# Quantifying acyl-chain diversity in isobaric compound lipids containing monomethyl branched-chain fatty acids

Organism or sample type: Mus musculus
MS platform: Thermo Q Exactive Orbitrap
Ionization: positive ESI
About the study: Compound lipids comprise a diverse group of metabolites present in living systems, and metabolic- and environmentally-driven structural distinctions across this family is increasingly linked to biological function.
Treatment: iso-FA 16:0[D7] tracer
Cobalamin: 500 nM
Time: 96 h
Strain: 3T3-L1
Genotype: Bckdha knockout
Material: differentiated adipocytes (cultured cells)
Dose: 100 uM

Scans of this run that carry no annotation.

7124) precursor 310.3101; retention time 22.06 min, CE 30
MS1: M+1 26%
92.0079[4968] 95.0862[1689] 121.1137[1862] 136.9725[1674] 177.2011[2103] 198.9542[1769] 307.7037[1959] 310.3073[10000]

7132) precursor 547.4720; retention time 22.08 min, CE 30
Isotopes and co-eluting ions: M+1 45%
55.0547[2808] 67.0545[4128] 69.0701[6904] 81.0700[10000] 83.0856[8584] 89.0599[4253] 95.0857[8745] 109.1014[4849]
121.1011[8569] 135.1169[5605] 139.1641[3169] 163.0932[3660] 237.2200[3606] 272.0371[4961] 358.4154[3625] 547.4665[5166]

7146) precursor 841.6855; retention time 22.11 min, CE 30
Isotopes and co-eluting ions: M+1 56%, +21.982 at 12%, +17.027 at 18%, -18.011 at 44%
115.0798[1266] 120.8885[1198] 124.9628[1367] 125.0522[1439] 130.8807[1077] 132.0805[1187] 184.0729[10000] 272.0520[1260]
305.1482[1332] 308.3418[1146] 841.6797[4404]

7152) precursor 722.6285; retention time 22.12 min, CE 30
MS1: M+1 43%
60.0809[8120] 89.0596[5693] 92.0117[6304] 102.1276[10000] 111.1056[4248] 128.1494[4680] 133.0858[6133] 185.1577[4873]
186.8175[4985] 227.8118[4885] 650.7284[6099]

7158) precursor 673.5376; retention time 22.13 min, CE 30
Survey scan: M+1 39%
92.0070[3779] 286.7784[2184] 417.2966[3550] 484.7093[2076] 673.5315[10000]

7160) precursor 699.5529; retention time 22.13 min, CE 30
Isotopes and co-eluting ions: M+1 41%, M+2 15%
53.0841[2988] 72.9199[2988] 88.1115[4175] 96.9404[3059] 184.0703[4036] 186.1701[3149] 552.7706[3989] 699.5552[10000]

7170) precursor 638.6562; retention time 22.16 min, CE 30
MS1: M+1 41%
59.9558[312] 60.9607[291] 68.0265[315] 88.1119[431] 92.0088[1038] 92.0140[335] 102.1277[1306] 119.0764[314]
133.0727[457] 271.3111[1097] 272.3139[442] 309.3250[3345] 310.3084[10000] 327.3346[3386] 593.5944[956]

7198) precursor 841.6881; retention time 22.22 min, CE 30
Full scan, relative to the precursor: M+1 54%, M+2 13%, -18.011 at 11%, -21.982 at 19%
88.1121[2859] 92.0113[10000] 144.0200[3187] 184.0733[5710] 360.6577[3795] 399.3544[3897] 556.5338[3676]

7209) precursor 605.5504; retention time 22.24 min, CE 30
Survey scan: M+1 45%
57.0700[9292] 71.0855[4624] 72.9366[3977] 81.0697[7495] 83.0853[6143] 95.0854[7476] 97.1011[6440] 109.1011[5269]
118.0114[3796] 482.0886[4900] 605.5424[10000]

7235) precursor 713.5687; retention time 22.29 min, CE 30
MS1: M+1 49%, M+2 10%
57.0701[1808] 60.0808[1674] 69.0699[1444] 78.8786[1164] 81.0697[1390] 92.0080[3054] 95.0857[1548] 109.1005[1545]
127.0978[1081] 127.1115[2096] 142.1453[1209] 224.8001[1182] 338.8567[1489] 437.3624[3381] 439.1208[1481] 459.3452[3042]
713.5632[10000]

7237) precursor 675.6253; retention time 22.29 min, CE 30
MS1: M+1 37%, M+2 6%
77.9355[4380] 92.0099[5908] 106.8628[4531] 242.0275[4802] 360.3343[4741] 390.3564[4983] 412.3451[6055] 675.6190[10000]

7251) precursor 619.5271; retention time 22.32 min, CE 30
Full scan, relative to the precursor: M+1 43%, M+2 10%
92.0093[2717] 429.6546[3169] 459.1083[3169] 497.7070[2661] 619.5219[10000]

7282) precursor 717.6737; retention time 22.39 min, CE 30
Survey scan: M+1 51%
82.0422[3879] 84.0350[4292] 91.9427[4473] 92.0068[6416] 92.0117[10000] 231.0480[5488] 433.9338[5205] 447.9071[5977]
546.6523[4700]

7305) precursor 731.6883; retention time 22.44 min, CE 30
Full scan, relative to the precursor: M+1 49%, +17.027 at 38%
60.0808[10000] 64.0412[815] 92.0088[3921] 106.8768[1033] 223.0046[1103] 281.2489[993]

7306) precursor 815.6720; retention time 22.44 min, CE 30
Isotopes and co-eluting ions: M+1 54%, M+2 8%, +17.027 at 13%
57.0045[242] 67.0540[355] 81.0541[271] 86.0962[414] 95.0955[319] 123.1164[344] 124.9996[457] 184.0729[10000]
549.4792[478] 747.0667[407] 815.6639[1285]

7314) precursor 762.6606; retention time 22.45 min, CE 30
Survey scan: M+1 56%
88.1120[8149] 164.8473[7495] 215.2055[10000] 278.0524[8667] 621.5066[8438] 700.1287[8335] 756.3161[9844]

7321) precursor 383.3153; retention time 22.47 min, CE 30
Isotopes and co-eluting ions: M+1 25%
57.0700[5903] 67.0540[2791] 71.0490[8462] 71.0853[10000] 81.0697[4651] 89.8897[2927] 92.0116[3550] 95.0853[5669]
127.9655[3220] 332.2838[3560] 354.8512[3208] 383.3179[6372]

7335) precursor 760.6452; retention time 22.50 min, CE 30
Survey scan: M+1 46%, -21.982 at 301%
81.0699[5278] 88.1118[10000] 88.9747[3950] 95.0854[5142] 107.0851[3970] 109.1010[4126] 165.0160[3975] 184.0732[8237]
215.2052[3933] 281.2437[4556] 489.3928[5698] 505.8844[5938] 506.4554[4673]

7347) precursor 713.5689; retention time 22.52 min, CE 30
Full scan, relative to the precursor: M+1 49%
74.0962[1112] 76.0742[691] 81.0703[895] 83.0856[1043] 92.0084[2235] 95.0858[924] 97.1012[831] 188.1442[759]
378.0388[877] 407.7818[779] 409.3317[1654] 431.3115[2040] 459.3376[864] 555.8198[1044] 603.5325[1069] 625.5150[1250]
695.6709[1011] 713.5618[10000]

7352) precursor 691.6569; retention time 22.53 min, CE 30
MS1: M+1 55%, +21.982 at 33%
56.0407[2908] 88.1115[4985] 91.9693[3342] 92.0079[10000] 120.9370[3965] 242.7796[4915] 347.7640[3811] 371.8212[4065]
428.4883[4170] 529.4917[3899]

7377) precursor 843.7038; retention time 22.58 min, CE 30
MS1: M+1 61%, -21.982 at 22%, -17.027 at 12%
83.0338[2303] 83.0853[3623] 95.0855[3467] 376.1319[3098] 441.9134[2512] 587.4587[2712] 843.6974[10000]

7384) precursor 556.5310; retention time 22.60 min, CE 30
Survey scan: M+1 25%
67.0540[3772] 81.0696[4128] 83.0853[2549] 92.0075[2388] 95.0853[4263] 97.1008[2607] 109.1006[3005] 121.1013[2729]
123.1172[2581] 133.0853[3064] 171.2101[2142] 256.8806[2759] 299.1830[2338] 448.6953[2788] 556.5336[10000]

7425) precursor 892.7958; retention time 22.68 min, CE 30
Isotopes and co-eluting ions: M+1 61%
74.0962[10000] 79.9544[3660] 92.0078[7593] 92.0135[8394] 103.1311[4702] 209.8768[4519] 210.7623[4204] 213.9698[4348]
695.2181[4695] 783.5088[4600]

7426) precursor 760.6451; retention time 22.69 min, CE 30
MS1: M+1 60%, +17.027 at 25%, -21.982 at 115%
57.0701[5674] 65.0676[4556] 81.0696[8677] 92.0098[5576] 95.0854[10000] 97.1007[6392] 126.9218[5732] 142.1531[6338]
184.0729[6382] 311.7964[6572] 489.3858[6978] 620.5387[8330] 723.7700[7305]

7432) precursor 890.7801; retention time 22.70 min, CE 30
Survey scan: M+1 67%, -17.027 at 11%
92.0121[8594] 95.0857[10000] 106.9528[6167] 119.9050[6074] 124.9817[5283] 131.1168[6445] 147.1281[5928] 270.8639[5703]
432.6769[6860] 550.8785[6729]

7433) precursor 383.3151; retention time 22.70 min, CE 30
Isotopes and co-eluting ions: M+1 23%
57.0699[8457] 71.0489[8042] 71.0855[6523] 85.0311[5044] 85.1011[7690] 118.0464[5269] 120.9976[5732] 265.0082[5430]
383.3176[10000]

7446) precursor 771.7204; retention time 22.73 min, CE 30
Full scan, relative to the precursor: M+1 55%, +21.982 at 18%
92.0062[3345] 92.0115[10000] 110.8831[2871] 121.1480[2842] 272.7086[3198] 297.7261[3569]

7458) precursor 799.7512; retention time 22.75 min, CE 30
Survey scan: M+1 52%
74.0964[10000] 76.8829[448] 92.0067[1027] 92.0128[946] 106.0739[408] 132.1623[469] 150.8398[457]

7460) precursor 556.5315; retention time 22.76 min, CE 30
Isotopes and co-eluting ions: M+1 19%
57.0702[2712] 79.0717[2532] 92.0083[5000] 109.1016[3235] 121.1007[3103] 556.5345[10000]

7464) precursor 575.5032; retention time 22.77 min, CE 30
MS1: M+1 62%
67.0543[7153] 81.0696[7129] 87.9561[4033] 92.0072[10000] 92.0133[9600] 95.0854[5396] 189.9984[4163] 311.9524[5762]
575.4984[9434]

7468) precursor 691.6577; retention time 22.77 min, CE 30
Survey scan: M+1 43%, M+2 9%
57.0701[8955] 85.1011[4495] 92.0083[4963] 95.0854[6987] 127.0555[3252] 173.7877[3269] 250.1489[3103] 261.9698[3850]
262.8960[3245] 411.3502[6260] 446.4202[10000] 495.4358[6328] 502.4853[4387]

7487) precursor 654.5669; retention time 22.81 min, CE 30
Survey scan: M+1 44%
56.0381[2069] 92.0099[10000] 94.9413[2267] 121.1011[2839] 144.1862[2742] 172.2013[3169] 198.9622[2698] 200.0633[2837]
518.9973[2979] 596.0578[3047]

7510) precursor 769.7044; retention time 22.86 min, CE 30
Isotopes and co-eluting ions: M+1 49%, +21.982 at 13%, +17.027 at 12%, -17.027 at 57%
67.0543[6802] 69.0696[4612] 81.0697[9902] 83.0855[5869] 93.0697[4739] 95.0854[8618] 97.1011[3977] 102.1277[4709]
109.1010[5947] 121.1011[8442] 126.8768[3967] 135.1168[6831] 281.2452[5083] 290.3063[6973] 472.4344[7632] 491.4019[10000]
498.4511[7695] 511.6964[4089] 515.5197[4707] 550.6693[4617] 573.4854[7119] 684.9043[4346]

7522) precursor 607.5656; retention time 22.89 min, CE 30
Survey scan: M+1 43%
57.0700[10000] 67.0542[3337] 69.0699[1605] 71.0855[8027] 75.9768[1224] 81.0696[2404] 83.0853[2649] 85.1011[3528]
92.0076[3210] 92.0118[1726] 95.0854[8047] 97.1011[3147] 109.1009[3445] 111.1166[1333] 113.8504[1564] 123.1165[1914]
142.8988[1680] 607.5598[8115]

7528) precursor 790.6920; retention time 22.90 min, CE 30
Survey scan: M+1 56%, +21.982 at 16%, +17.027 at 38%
92.0100[10000] 307.9394[3213] 328.7513[3269] 337.6862[3076] 474.8142[3330] 483.4472[3301] 556.0074[3792] 718.0639[3850]

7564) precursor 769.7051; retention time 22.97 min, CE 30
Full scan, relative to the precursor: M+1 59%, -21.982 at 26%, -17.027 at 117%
55.0544[3965] 69.0701[5049] 74.0965[3667] 81.0699[7661] 83.0856[5874] 92.0084[8755] 93.0699[4517] 95.0858[10000]
97.1014[6211] 102.1277[9312] 102.9504[3701] 107.0862[3157] 109.1015[5249] 121.1019[7568] 135.1168[6401] 237.2201[3374]
343.7695[3245] 449.9350[3435] 498.4508[4785] 500.4677[3630] 519.4399[9404] 524.1016[3237]

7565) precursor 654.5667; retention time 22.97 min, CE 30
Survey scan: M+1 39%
84.0788[3394] 92.0079[10000] 92.0138[6597] 95.0632[3740] 497.1040[4294]

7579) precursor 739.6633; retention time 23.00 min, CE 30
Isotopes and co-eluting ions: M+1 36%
88.1119[2671] 92.0104[10000] 366.6957[3643] 499.3119[2812] 557.3893[3232]

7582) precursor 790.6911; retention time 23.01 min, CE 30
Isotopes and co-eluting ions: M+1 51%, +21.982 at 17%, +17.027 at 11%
67.0541[5127] 83.0855[5737] 92.0064[10000] 92.0124[8701] 121.0709[5195] 124.0185[4863] 240.3003[5156] 308.7015[4995]
308.7953[5000] 327.2195[5444] 605.5476[7646]

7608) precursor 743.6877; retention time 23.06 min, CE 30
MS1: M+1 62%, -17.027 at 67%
69.0693[7290] 83.0853[8306] 92.0079[5908] 95.0853[10000] 109.1352[5601] 135.1162[7705] 194.9412[5786] 472.4420[9302]
566.5170[7632] 573.2908[6821] 616.8632[6909]

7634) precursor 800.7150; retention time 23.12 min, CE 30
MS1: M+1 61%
60.0808[317] 73.0299[111] 92.0108[412] 102.1275[10000] 105.0006[144] 153.8543[128] 215.1664[120] 272.9304[108]
330.2398[147] 600.5900[138] 710.1802[129]

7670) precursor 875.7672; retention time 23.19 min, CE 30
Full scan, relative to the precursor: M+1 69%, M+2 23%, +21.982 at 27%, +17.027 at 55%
67.0540[7041] 92.0070[8706] 92.0130[7485] 95.0857[4573] 95.8639[3130] 102.1275[8486] 103.0038[3606] 109.1010[10000]
129.1457[4233] 144.0159[3279] 249.1705[4590] 430.4500[3931] 474.4171[7036] 666.2080[4556] 705.7793[4885] 721.4432[4314]

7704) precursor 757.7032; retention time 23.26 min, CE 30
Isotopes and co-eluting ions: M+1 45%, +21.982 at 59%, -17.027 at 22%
69.0699[2939] 81.0696[5840] 83.0854[3147] 92.0075[8071] 95.0854[3848] 109.1010[3728] 121.1023[3804] 155.0550[2898]
287.1887[3521] 327.7811[3364] 348.0100[2905] 477.3898[4634] 556.5295[4578] 757.6974[10000]

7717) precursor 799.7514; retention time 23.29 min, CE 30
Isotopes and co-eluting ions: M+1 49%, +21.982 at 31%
92.0096[10000] 228.2118[2354] 239.1352[2229] 248.0518[2622] 484.9620[2566]

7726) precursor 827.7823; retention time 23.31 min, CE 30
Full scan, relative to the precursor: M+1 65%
63.9968[231] 74.0962[10000] 92.0079[1107] 173.8952[294] 174.7860[280] 580.7258[329]

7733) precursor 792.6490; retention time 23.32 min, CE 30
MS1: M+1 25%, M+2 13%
60.0343[2668] 60.0808[6064] 92.0060[2722] 92.0113[10000] 106.9476[2461] 145.8291[2705] 151.1442[2896] 174.2189[2729]

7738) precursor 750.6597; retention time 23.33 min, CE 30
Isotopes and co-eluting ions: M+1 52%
57.0701[4412] 67.0542[3582] 69.0698[5381] 71.0854[3032] 81.0697[5938] 83.0853[6943] 85.1010[2256] 88.1119[6538]
93.0699[1909] 95.0853[7163] 97.1009[3867] 109.1010[4146] 121.1009[4070] 123.1165[2311] 135.1171[3650] 477.3922[5938]
479.4081[7070] 505.4241[2212] 507.4376[3154] 521.4539[3809] 549.4827[2559] 750.6544[10000]

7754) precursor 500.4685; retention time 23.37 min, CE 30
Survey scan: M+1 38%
60.0556[4319] 69.0699[5039] 81.0694[10000] 92.0072[8818] 92.0128[7637] 95.0854[7188] 102.1272[4346] 430.9423[6099]
435.8534[4595] 500.4641[5469]

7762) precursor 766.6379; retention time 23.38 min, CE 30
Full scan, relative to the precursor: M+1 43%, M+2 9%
61.9053[2720] 64.9100[2827] 89.0591[3574] 92.0107[3335] 95.0849[3801] 102.1276[10000] 103.0538[2878] 139.1587[3323]
174.8736[3464] 265.2087[3250] 380.8689[3550] 494.4315[4160] 495.4299[4524]

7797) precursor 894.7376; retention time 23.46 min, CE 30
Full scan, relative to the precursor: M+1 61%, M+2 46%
67.0543[8130] 69.0697[7183] 81.0696[7207] 83.0850[3896] 89.0951[3333] 95.0854[7485] 97.1011[8765] 107.0856[4170]
109.1010[10000] 117.8874[2991] 121.1006[4775] 135.1167[6787] 334.2028[4109] 465.3605[7510] 522.2181[4082] 557.2778[3850]
575.4982[5088]

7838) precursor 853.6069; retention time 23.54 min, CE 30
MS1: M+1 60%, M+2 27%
74.0962[7104] 80.9476[10000] 85.9632[1324] 89.9546[1372] 92.0064[3101] 92.0122[4043] 120.9736[1859] 243.9735[1464]
320.7647[1659] 333.7825[1862] 679.2958[1863] 795.6417[2303]

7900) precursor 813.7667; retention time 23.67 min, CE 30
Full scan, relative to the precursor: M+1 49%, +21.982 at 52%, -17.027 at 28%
92.0101[10000] 109.1016[2030] 140.1343[2074] 382.3648[2455] 400.2317[2571] 406.8841[2554] 599.6494[2561] 801.8153[2827]

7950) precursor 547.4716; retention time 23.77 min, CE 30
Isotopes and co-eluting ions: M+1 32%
55.0544[5190] 67.0543[4163] 69.0699[8096] 71.0858[1898] 81.0696[9736] 83.0856[7534] 84.0331[1732] 92.0099[8564]
92.0149[2012] 93.0700[1996] 95.0854[10000] 97.1012[7295] 107.0856[2384] 109.1015[4578] 111.1170[2401] 121.1013[5981]
121.9378[1978] 135.1167[5005] 356.3829[2390] 389.3356[2196] 395.3734[1978] 547.4667[8320]

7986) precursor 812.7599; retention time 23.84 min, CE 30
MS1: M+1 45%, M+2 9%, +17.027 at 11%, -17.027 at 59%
67.0543[7358] 81.0702[5801] 92.0092[7632] 95.0850[10000] 98.1056[5537] 109.1009[7925] 221.7778[6099] 394.8719[7729]
473.0308[6694]

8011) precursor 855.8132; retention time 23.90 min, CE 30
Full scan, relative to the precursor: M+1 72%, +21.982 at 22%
74.0962[10000] 88.1119[107] 92.0090[373] 182.8487[105] 269.0677[109] 357.2694[111] 402.6675[106] 433.9084[116]

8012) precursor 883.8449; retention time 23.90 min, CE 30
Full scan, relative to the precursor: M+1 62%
85.1010[611] 92.0112[202] 102.1276[10000]

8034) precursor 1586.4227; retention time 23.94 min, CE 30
122.8883[213] 126.7834[293] 164.5834[278] 257.0151[369] 282.7518[400] 293.4083[349] 303.1984[345] 318.9782[427]
353.9210[359] 435.4955[424] 550.4800[917] 569.4617[456] 600.8212[431] 678.6226[437] 804.7020[10000] 830.7302[480]
856.0562[455] 931.2425[569] 1282.9326[492]

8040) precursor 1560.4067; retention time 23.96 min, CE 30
132.4569[331] 229.3982[394] 240.6124[429] 240.7212[408] 249.1146[424] 482.7985[667] 528.4989[688] 778.6918[5933]
804.7064[10000] 915.5207[631] 1088.5487[671] 1164.8582[687] 1272.1069[657]

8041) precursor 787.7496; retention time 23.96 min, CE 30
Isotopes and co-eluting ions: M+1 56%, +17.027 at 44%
69.8916[4177] 88.1118[5552] 92.0128[10000] 355.9632[4719] 478.4846[4551] 482.8016[5186] 549.5240[4438]

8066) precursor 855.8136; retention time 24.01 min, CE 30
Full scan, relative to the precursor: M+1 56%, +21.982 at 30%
74.0962[10000] 92.0122[167] 100.1117[103]

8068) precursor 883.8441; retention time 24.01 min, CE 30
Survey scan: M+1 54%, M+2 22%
74.0962[386] 85.1010[412] 92.0117[200] 102.1276[10000]

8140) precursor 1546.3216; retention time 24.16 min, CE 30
126.7536[1164] 127.3792[1172] 164.2088[1309] 195.3894[1193] 242.2908[1182] 285.0721[1293] 413.6473[1356] 483.9670[1544]
484.2946[1503] 543.4413[1742] 551.3983[1481] 771.6362[5420] 772.6489[5293] 797.6590[8442] 798.6561[10000] 1089.1293[1394]
1230.4773[1571]

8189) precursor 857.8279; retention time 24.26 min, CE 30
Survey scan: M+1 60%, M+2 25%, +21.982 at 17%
67.0540[143] 69.0698[182] 71.0854[151] 74.0970[108] 79.0540[106] 81.0696[173] 83.0856[105] 88.1119[10000]
92.0116[113] 95.0853[206] 102.1276[158] 109.1006[109] 111.1162[128] 121.1005[210] 301.7373[129] 536.4757[156]
547.4636[123]
